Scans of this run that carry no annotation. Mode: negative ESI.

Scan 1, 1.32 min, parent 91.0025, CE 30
(58.058 1000);
(80.396 981);
(74.052 961);
(67.295 946)

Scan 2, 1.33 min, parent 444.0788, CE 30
(61.987 1000)

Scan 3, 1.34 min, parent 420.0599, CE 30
(282.070 1000);
(382.087 524);
(322.065 419);
(364.076 411);
(281.067 281);
(157.014 216);
(84.950 192);
(158.017 132);
(208.070 126);
(238.080 113);
(278.076 104);
(175.025 100);
(321.062 71);
(264.095 69);
(207.067 69);
(338.097 58);
(284.075 56);
(139.003 55);
(176.028 49);
(352.077 48);
(179.067 45);
(420.061 45);
(178.062 43);
(384.091 42);
(237.077 37);
(254.075 36);
(115.003 22);
(366.080 21)

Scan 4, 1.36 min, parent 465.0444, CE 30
(82.953 1000)

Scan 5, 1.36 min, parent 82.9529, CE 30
(82.953 1000);
(66.958 74)

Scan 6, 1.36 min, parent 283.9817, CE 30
(82.953 1000)

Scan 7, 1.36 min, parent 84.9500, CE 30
(84.950 1000);
(68.955 61);
(52.960 6)

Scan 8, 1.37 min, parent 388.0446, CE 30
(82.953 1000)

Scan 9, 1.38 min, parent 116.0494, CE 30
(116.049 1000);
(116.024 10)

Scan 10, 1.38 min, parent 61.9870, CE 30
(61.987 1000)

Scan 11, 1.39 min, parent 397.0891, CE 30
(61.987 1000)

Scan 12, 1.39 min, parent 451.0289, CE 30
(82.953 1000)

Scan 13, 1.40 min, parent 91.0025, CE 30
(63.759 1000);
(74.530 884);
(67.067 883)

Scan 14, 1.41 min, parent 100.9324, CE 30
(100.932 1000);
(73.028 95);
(59.013 38)

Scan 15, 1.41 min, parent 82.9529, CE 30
(82.953 1000);
(66.958 74)

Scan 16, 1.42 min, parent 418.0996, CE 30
(61.987 1000)

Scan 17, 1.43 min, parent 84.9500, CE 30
(84.950 1000);
(68.955 66)

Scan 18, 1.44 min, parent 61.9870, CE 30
(61.987 1000)

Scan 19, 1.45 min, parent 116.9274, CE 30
(116.927 1000);
(99.925 180);
(73.028 57);
(59.013 8)

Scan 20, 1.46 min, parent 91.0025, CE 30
(83.644 1000);
(79.974 950);
(53.618 940)

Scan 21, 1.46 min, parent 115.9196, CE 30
(115.919 1000);
(89.013 143);
(65.013 115)

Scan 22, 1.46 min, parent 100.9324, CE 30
(100.932 1000);
(73.028 36);
(59.013 36)

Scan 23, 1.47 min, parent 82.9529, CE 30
(82.953 1000);
(66.958 69)

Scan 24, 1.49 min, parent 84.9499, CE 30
(84.950 1000);
(68.955 68)

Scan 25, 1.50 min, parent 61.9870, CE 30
(61.987 1000)

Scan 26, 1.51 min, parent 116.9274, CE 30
(116.927 1000);
(59.013 173);
(99.925 172);
(73.028 41);
(65.994 8)

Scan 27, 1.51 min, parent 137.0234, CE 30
(93.033 1000);
(137.024 312)

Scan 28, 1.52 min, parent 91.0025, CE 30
(67.101 1000)

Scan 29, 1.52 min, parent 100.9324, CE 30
(100.932 1000);
(57.033 52);
(73.028 41);
(59.012 28);
(66.914 7)

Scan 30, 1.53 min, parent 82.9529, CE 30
(82.953 1000);
(66.958 74)

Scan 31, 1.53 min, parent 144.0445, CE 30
(144.045 1000);
(144.017 6)

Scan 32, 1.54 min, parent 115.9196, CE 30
(115.920 1000);
(89.013 189);
(72.016 171);
(79.044 147)

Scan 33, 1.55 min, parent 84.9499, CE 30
(84.950 1000);
(68.955 65)

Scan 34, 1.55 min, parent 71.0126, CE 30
(71.013 1000);
(53.002 62);
(68.997 36);
(59.035 11)

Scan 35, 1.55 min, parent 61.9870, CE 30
(61.987 1000)

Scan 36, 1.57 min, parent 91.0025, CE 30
(91.029 1000);
(90.585 657)

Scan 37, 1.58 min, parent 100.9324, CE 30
(100.932 1000);
(73.028 64);
(59.012 20)

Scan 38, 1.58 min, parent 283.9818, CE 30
(82.953 1000)

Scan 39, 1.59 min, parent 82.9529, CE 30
(82.953 1000);
(66.958 72)

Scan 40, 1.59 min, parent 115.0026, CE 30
(71.013 1000);
(115.003 102)

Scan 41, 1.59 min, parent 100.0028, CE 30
(72.992 1000)

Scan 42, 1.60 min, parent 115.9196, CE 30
(115.920 1000);
(72.016 616);
(89.013 178)

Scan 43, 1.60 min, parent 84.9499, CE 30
(84.950 1000);
(68.955 72)

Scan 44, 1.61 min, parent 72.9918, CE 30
(72.992 1000);
(61.026 9)

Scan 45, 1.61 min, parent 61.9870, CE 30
(61.987 1000)

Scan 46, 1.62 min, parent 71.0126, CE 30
(71.013 1000);
(53.002 60)

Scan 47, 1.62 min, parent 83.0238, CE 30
(66.958 1000);
(83.024 202)

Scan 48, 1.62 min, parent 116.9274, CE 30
(116.927 1000);
(99.925 192);
(59.013 39);
(73.028 15);
(71.876 8)

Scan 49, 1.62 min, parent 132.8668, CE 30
(132.867 1000);
(115.002 22);
(71.013 12);
(104.009 10)

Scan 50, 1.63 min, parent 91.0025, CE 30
(63.571 1000);
(83.045 964);
(59.436 895);
(51.563 874);
(61.864 799)

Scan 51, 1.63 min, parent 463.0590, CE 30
(82.953 1000);
(213.986 27)

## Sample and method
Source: Arabidopsis thaliana
Mass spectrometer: Thermo Q Exactive HF hybrid Orbitrap
Run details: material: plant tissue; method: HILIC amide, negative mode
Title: Arabidopsis Nit1 knockout metabolomics
